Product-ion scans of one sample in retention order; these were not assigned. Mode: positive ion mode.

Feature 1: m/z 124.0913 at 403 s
|m/z|int|
|:---|:---|
|84.056|999|

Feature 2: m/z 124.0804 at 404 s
|m/z|int|
|:---|:---|
|83.058|410|
|84.959|999|

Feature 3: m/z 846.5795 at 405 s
|m/z|int|
|:---|:---|
|87.042|96|
|117.094|139|
|135.085|110|
|164.931|105|
|175.133|115|
|184.069|124|
|203.132|143|
|280.171|158|
|281.159|96|
|293.214|100|
|349.079|96|
|350.209|96|
|365.301|115|
|366.824|115|
|399.322|186|
|408.843|124|
|471.257|134|
|486.160|115|
|664.633|105|
|668.447|115|
|670.982|124|
|698.941|115|
|713.099|96|
|783.479|115|
|805.532|258|
|842.516|139|
|843.557|110|
|846.578|999|

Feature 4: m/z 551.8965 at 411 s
|m/z|int|
|:---|:---|
|100.078|319|
|101.096|291|
|102.070|305|
|117.094|486|
|118.095|472|
|130.046|347|
|175.130|666|
|186.128|999|
|189.111|389|
|222.040|291|
|233.165|555|
|244.161|930|
|303.160|361|
|337.089|486|
|342.313|278|
|349.264|278|
|351.177|333|
|371.239|291|
|393.225|278|
|409.072|389|
|428.385|319|
|445.379|291|
|487.334|375|
|488.877|291|
|549.268|291|
|549.397|541|
|550.267|291|
|551.896|805|

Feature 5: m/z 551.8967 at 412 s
|m/z|int|
|:---|:---|
|82.939|302|
|85.065|372|
|99.078|290|
|117.092|999|
|133.081|349|
|155.010|279|
|159.137|441|
|175.127|279|
|176.136|465|
|186.129|558|
|198.085|337|
|233.176|395|
|244.164|476|
|262.197|325|
|263.168|325|
|323.707|314|
|360.244|360|
|389.267|372|
|401.079|407|
|415.857|279|
|429.291|314|
|470.225|372|
|508.278|279|
|543.371|720|
|548.227|290|
|549.332|407|

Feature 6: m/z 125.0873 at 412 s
|m/z|int|
|:---|:---|
|84.047|999|
|85.049|315|
|115.034|389|

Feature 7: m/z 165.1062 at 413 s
|m/z|int|
|:---|:---|
|83.057|59|
|98.987|65|
|106.038|65|
|107.060|130|
|123.856|50|
|124.087|999|
|125.093|68|
|138.080|47|
|148.033|74|
|153.022|77|

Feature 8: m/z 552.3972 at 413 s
|m/z|int|
|:---|:---|
|97.067|389|
|99.081|518|
|117.093|389|
|140.065|389|
|175.136|759|
|184.082|592|
|186.126|500|
|200.200|462|
|244.164|462|
|301.184|592|
|302.207|574|
|311.257|426|
|320.744|851|
|323.944|462|
|333.207|389|
|340.897|518|
|355.071|444|
|362.924|462|
|369.258|555|
|387.295|555|
|388.319|462|
|429.264|592|
|444.853|426|
|463.206|481|
|470.736|462|
|521.013|518|
|550.326|518|
|550.643|999|

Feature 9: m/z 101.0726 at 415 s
|m/z|int|
|:---|:---|
|79.019|101|
|83.087|186|
|90.947|52|
|97.010|108|
|101.071|999|

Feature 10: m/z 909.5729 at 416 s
|m/z|int|
|:---|:---|
|169.022|62|
|269.865|51|
|284.165|60|
|317.082|58|
|326.906|69|
|399.885|55|
|445.919|51|
|457.258|53|
|506.297|67|
|507.995|58|
|538.239|53|
|541.945|78|
|542.860|55|
|548.875|51|
|589.270|55|
|601.904|51|
|612.393|48|
|689.452|48|
|697.386|55|
|707.014|65|
|707.494|58|
|718.313|48|
|826.664|51|
|863.557|83|
|899.363|65|
|905.624|108|
|906.647|72|
|909.578|999|

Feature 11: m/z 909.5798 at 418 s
|m/z|int|
|:---|:---|
|87.043|135|
|88.047|49|
|122.066|65|
|168.051|51|
|185.032|55|
|237.954|49|
|288.120|51|
|317.032|43|
|337.101|41|
|368.958|63|
|374.218|43|
|419.147|77|
|420.308|71|
|488.743|45|
|519.784|47|
|591.030|53|
|624.406|45|
|768.941|73|
|816.999|51|
|854.469|45|
|859.882|47|
|863.556|118|
|864.566|110|
|865.604|55|
|905.611|135|
|905.642|131|
|906.642|86|
|909.579|999|

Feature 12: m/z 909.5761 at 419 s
|m/z|int|
|:---|:---|
|87.043|213|
|88.046|62|
|97.062|78|
|177.117|62|
|203.021|52|
|264.247|55|
|293.219|52|
|301.033|57|
|311.187|65|
|397.185|68|
|417.480|70|
|433.089|55|
|454.254|52|
|463.167|55|
|468.301|68|
|597.001|60|
|707.463|62|
|759.563|73|
|772.357|62|
|810.674|70|
|837.687|68|
|850.516|88|
|863.288|62|
|863.577|156|
|905.627|120|
|906.626|198|
|907.718|55|
|909.578|999|

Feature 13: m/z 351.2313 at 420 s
|m/z|int|
|:---|:---|
|77.005|107|
|89.059|111|
|149.060|90|
|184.076|67|
|203.072|54|
|229.998|94|
|231.050|87|
|268.032|90|
|269.101|101|
|269.807|90|
|272.216|64|
|287.983|94|
|311.186|74|
|329.210|154|
|331.225|114|
|331.318|67|
|335.296|94|
|349.176|164|
|351.233|999|

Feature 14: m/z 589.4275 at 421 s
|m/z|int|
|:---|:---|
|78.998|61|
|89.059|39|
|104.103|46|
|120.081|39|
|142.970|55|
|175.116|55|
|180.092|52|
|186.116|50|
|189.161|63|
|196.868|44|
|225.135|54|
|246.229|50|
|265.102|44|
|288.960|39|
|301.162|59|
|316.949|48|
|337.108|79|
|343.163|109|
|359.212|52|
|361.268|66|
|366.126|44|
|373.212|46|
|398.284|59|
|404.174|44|
|451.885|44|
|466.262|81|
|554.872|39|
|589.433|999|

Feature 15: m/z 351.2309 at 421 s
|m/z|int|
|:---|:---|
|99.062|50|
|184.073|53|
|223.079|60|
|225.215|50|
|230.138|163|
|231.172|63|
|233.031|50|
|259.031|78|
|289.178|78|
|295.287|63|
|303.120|63|
|333.191|53|
|351.231|999|

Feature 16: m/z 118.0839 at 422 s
|m/z|int|
|:---|:---|
|94.943|41|
|100.075|34|
|118.086|999|

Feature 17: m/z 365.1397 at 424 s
|m/z|int|
|:---|:---|
|151.101|64|
|167.084|38|
|219.096|52|
|232.111|58|
|243.106|50|
|251.125|44|
|261.080|40|
|280.228|42|
|282.026|60|
|291.197|48|
|303.158|52|
|310.127|52|
|317.134|46|
|320.233|36|
|339.214|48|
|363.182|34|
|363.287|115|
|365.138|999|

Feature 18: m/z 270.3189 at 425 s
|m/z|int|
|:---|:---|
|82.947|22|
|105.046|39|
|105.068|29|
|111.114|33|
|116.004|35|
|135.001|33|
|145.080|27|
|168.065|26|
|187.085|46|
|189.113|31|
|190.099|47|
|213.100|29|
|228.081|30|
|228.235|27|
|229.102|31|
|229.134|41|
|246.968|35|
|270.315|999|

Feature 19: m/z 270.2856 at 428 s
|m/z|int|
|:---|:---|
|85.103|340|
|101.034|417|
|110.105|187|
|147.015|263|
|148.081|307|
|188.095|220|
|190.084|176|
|211.098|252|
|228.234|472|
|230.126|384|
|243.123|318|
|251.068|209|
|252.046|263|
|270.288|999|

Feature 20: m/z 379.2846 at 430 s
|m/z|int|
|:---|:---|
|97.103|520|
|120.987|559|
|123.115|500|
|128.951|400|
|151.096|999|
|176.145|320|
|195.088|420|
|195.112|420|
|249.144|480|
|250.076|440|
|264.233|459|
|333.299|340|
|334.147|580|
|336.190|599|
|337.201|340|
|342.326|400|
|361.334|580|
|366.263|540|
|377.150|340|
|377.189|840|
|377.302|580|

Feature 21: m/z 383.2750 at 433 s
|m/z|int|
|:---|:---|
|80.947|62|
|107.963|62|
|120.990|60|
|133.062|50|
|137.053|70|
|145.041|77|
|154.135|87|
|167.050|47|
|213.981|70|
|237.117|60|
|247.070|75|
|247.191|107|
|266.282|65|
|286.037|104|
|307.184|65|
|325.262|52|
|332.212|50|
|335.022|52|
|335.862|72|
|335.921|75|
|338.338|57|
|340.912|50|
|365.302|45|
|381.126|89|
|381.196|109|
|381.238|67|
|381.405|114|
|383.277|999|

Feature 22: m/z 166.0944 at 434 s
|m/z|int|
|:---|:---|
|81.037|41|
|83.060|81|
|84.958|61|
|123.997|35|
|124.087|476|
|125.095|51|
|138.102|41|
|147.114|41|
|148.073|35|
|166.098|999|

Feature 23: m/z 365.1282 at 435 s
|m/z|int|
|:---|:---|
|89.058|582|
|90.979|999|
|111.119|500|
|133.072|721|
|158.965|943|
|218.863|666|
|227.956|638|
|240.129|888|
|246.974|666|
|259.130|527|
|319.195|527|
|337.198|444|
|347.299|444|
|363.187|444|

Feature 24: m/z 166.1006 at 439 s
|m/z|int|
|:---|:---|
|105.851|30|
|124.086|999|
|125.090|85|
|166.098|815|

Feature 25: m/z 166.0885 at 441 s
|m/z|int|
|:---|:---|
|84.045|71|
|100.073|71|
|105.044|88|
|107.059|65|
|123.066|84|
|124.067|84|
|124.087|999|
|125.070|282|
|125.955|68|
|126.087|55|
|148.086|81|

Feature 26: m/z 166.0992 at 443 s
|m/z|int|
|:---|:---|
|117.957|51|
|121.102|55|
|124.010|51|
|124.087|999|
|125.087|55|
|126.080|70|
|148.088|38|
|149.074|55|
|166.097|988|

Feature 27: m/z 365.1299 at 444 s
|m/z|int|
|:---|:---|
|99.046|571|
|128.956|913|
|141.033|657|
|150.979|543|
|158.973|913|
|164.008|999|
|179.067|685|
|206.968|742|
|240.128|571|
|247.054|571|
|257.071|600|
|262.049|600|
|277.146|828|
|279.060|685|
|282.007|514|
|307.138|571|
|309.137|742|
|331.054|771|
|345.320|828|
|349.308|685|
|363.294|742|
|363.331|485|
|363.368|457|

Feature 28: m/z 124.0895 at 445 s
|m/z|int|
|:---|:---|
|82.065|13|
|107.068|15|
|124.087|999|

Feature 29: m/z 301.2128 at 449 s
|m/z|int|
|:---|:---|
|84.088|37|
|85.099|34|
|96.086|28|
|110.117|40|
|120.081|36|
|122.020|28|
|139.077|28|
|153.110|39|
|170.121|31|
|177.117|27|
|205.179|30|
|212.251|24|
|216.094|49|
|231.061|30|
|239.241|43|
|240.247|79|
|255.283|24|
|257.252|46|
|258.197|24|
|258.254|274|
|265.177|25|
|276.209|24|
|276.247|52|
|277.121|30|
|299.104|54|
|299.188|61|
|299.350|34|
|301.214|999|

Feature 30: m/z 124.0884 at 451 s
|m/z|int|
|:---|:---|
|116.970|10|
|124.087|999|

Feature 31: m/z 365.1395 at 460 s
|m/z|int|
|:---|:---|
|81.070|43|
|95.047|68|
|109.104|49|
|158.963|39|
|173.966|41|
|202.045|58|
|213.980|54|
|219.130|47|
|233.070|41|
|236.236|37|
|284.288|43|
|305.136|37|
|339.224|66|
|345.068|58|
|347.163|49|
|363.166|58|
|363.213|101|
|365.137|999|

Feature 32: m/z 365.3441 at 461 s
|m/z|int|
|:---|:---|
|109.100|999|
|129.124|362|
|149.027|285|
|153.091|264|
|168.031|329|
|174.992|264|
|240.243|198|
|254.874|209|
|289.057|274|
|329.315|220|
|365.347|198|

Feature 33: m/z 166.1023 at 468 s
|m/z|int|
|:---|:---|
|84.046|58|
|84.062|70|
|120.087|90|
|121.027|60|
|123.059|90|
|124.087|999|
|125.072|178|
|125.091|103|
|125.989|53|
|148.087|231|
|149.081|48|
|150.071|85|
|151.013|48|

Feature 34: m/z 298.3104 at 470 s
|m/z|int|
|:---|:---|
|81.068|625|
|85.029|799|
|85.105|774|
|109.104|525|
|122.074|525|
|129.091|649|
|131.076|874|
|144.137|475|
|147.118|899|
|173.946|550|
|202.902|649|
|226.143|550|
|231.123|500|
|237.121|475|
|239.896|825|
|246.943|525|
|252.885|574|
|255.144|649|
|256.267|475|
|257.249|974|
|279.236|999|
|281.244|475|

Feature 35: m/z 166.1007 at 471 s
|m/z|int|
|:---|:---|
|81.043|23|
|105.965|16|
|107.058|28|
|108.066|18|
|123.093|33|
|124.087|432|
|125.068|50|
|125.084|36|
|138.102|17|
|148.087|45|
|149.070|24|
|166.098|999|

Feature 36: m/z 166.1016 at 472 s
|m/z|int|
|:---|:---|
|80.947|31|
|84.050|35|
|91.050|31|
|107.069|42|
|121.072|23|
|124.087|580|
|125.076|82|
|126.068|28|
|140.080|28|
|148.088|38|
|166.099|999|

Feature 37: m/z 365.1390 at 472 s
|m/z|int|
|:---|:---|
|80.950|66|
|97.100|85|
|117.096|85|
|120.056|85|
|128.955|85|
|148.076|125|
|149.027|66|
|153.041|99|
|158.966|95|
|159.970|85|
|167.029|82|
|184.890|122|
|209.085|56|
|226.942|112|
|229.272|62|
|244.115|82|
|267.120|69|
|287.731|53|
|299.970|56|
|313.177|85|
|322.184|53|
|363.224|56|
|363.268|85|
|365.138|999|

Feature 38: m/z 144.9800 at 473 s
|m/z|int|
|:---|:---|
|85.079|44|
|102.066|37|
|104.042|64|
|117.980|37|
|121.967|999|
|131.961|129|
|135.970|33|

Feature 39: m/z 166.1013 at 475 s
|m/z|int|
|:---|:---|
|82.945|46|
|123.096|78|
|124.089|752|
|124.115|40|
|125.083|97|
|148.089|34|
|149.083|25|
|166.098|999|

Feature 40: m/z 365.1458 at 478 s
|m/z|int|
|:---|:---|
|122.072|386|
|158.962|863|
|163.011|454|
|181.809|477|
|184.072|409|
|203.117|818|
|226.952|636|
|242.914|636|
|256.017|772|
|295.154|432|
|308.068|432|
|309.150|590|
|309.204|432|
|326.040|523|
|363.144|432|
|363.183|999|

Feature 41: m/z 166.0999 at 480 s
|m/z|int|
|:---|:---|
|84.045|23|
|100.853|43|
|120.974|24|
|122.089|31|
|123.103|24|
|124.087|633|
|124.166|27|
|125.084|43|
|137.069|22|
|148.086|89|
|151.060|22|
|166.098|999|

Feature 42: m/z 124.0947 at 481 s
|m/z|int|
|:---|:---|
|83.062|999|
|107.058|896|

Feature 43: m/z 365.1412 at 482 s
|m/z|int|
|:---|:---|
|82.948|49|
|90.978|32|
|95.085|70|
|98.067|36|
|106.037|29|
|111.046|49|
|121.030|32|
|149.024|42|
|155.071|45|
|158.966|30|
|165.091|38|
|184.891|27|
|209.075|45|
|229.193|42|
|237.112|83|
|275.128|24|
|276.875|36|
|282.150|30|
|291.192|27|
|295.122|35|
|307.132|29|
|320.083|24|
|322.169|38|
|349.316|26|
|363.167|29|
|365.141|999|

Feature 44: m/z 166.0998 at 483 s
|m/z|int|
|:---|:---|
|81.040|39|
|85.036|62|
|94.858|35|
|124.088|874|
|125.076|65|
|148.086|33|
|149.066|34|
|166.098|999|

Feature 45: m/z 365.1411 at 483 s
|m/z|int|
|:---|:---|
|80.948|37|
|90.976|50|
|141.090|28|
|172.016|26|
|176.975|26|
|181.156|28|
|210.888|21|
|219.066|33|
|221.069|29|
|222.096|33|
|226.949|26|
|233.161|26|
|236.922|22|
|240.131|26|
|243.100|32|
|261.111|32|
|264.827|66|
|293.138|28|
|307.155|50|
|311.195|25|
|345.131|28|
|345.169|30|
|362.970|54|
|365.141|999|

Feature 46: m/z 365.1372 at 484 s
|m/z|int|
|:---|:---|
|90.976|32|
|133.088|45|
|145.095|31|
|158.966|118|
|179.981|36|
|184.890|31|
|186.066|39|
|243.104|32|
|267.132|47|
|284.768|36|
|301.903|71|
|307.224|34|
|313.195|39|
|327.237|29|
|327.725|53|
|345.327|40|
|363.172|31|
|363.252|40|
|365.141|999|

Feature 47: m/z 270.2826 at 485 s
|m/z|int|
|:---|:---|
|85.095|77|
|95.084|49|
|140.055|42|
|160.965|49|
|210.104|38|
|211.102|47|
|212.107|38|
|225.029|44|
|230.144|202|
|231.127|91|
|253.149|38|
|254.127|35|
|270.282|999|

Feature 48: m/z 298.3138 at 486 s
|m/z|int|
|:---|:---|
|80.947|31|
|125.034|29|
|138.063|32|
|182.896|23|
|184.869|72|
|184.892|210|
|215.040|35|
|228.959|37|
|237.162|35|
|238.907|32|
|241.013|35|
|255.135|28|
|257.099|32|
|257.247|26|
|261.070|29|
|281.170|35|
|282.102|35|
|283.172|54|
|298.313|999|

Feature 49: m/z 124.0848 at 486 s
|m/z|int|
|:---|:---|
|80.051|7|
|83.062|22|
|101.009|6|
|107.044|7|
|107.061|6|
|124.088|999|

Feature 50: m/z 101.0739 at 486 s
|m/z|int|
|:---|:---|
|83.080|64|
|98.009|52|
|101.072|999|

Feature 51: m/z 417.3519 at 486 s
|m/z|int|
|:---|:---|
|82.946|80|
|123.046|74|
|157.086|77|
|161.114|92|
|187.125|65|
|195.106|89|
|206.096|77|
|207.112|65|
|214.049|59|
|227.130|68|
|237.972|101|
|253.975|62|
|298.353|54|
|302.313|98|
|349.292|54|
|369.131|56|
|371.316|59|
|415.075|80|
|415.245|71|
|415.313|110|
|415.346|113|
|417.349|999|

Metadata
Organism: Homo sapiens
Instrument: impact
Sample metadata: clinical group: healthy; extract: ethanol-water (9:1); material: feces; method: C18 reverse phase, ESI positive, Maxis Impact HD; time: day 12
Dataset: Malawi Legume Study
MassIVE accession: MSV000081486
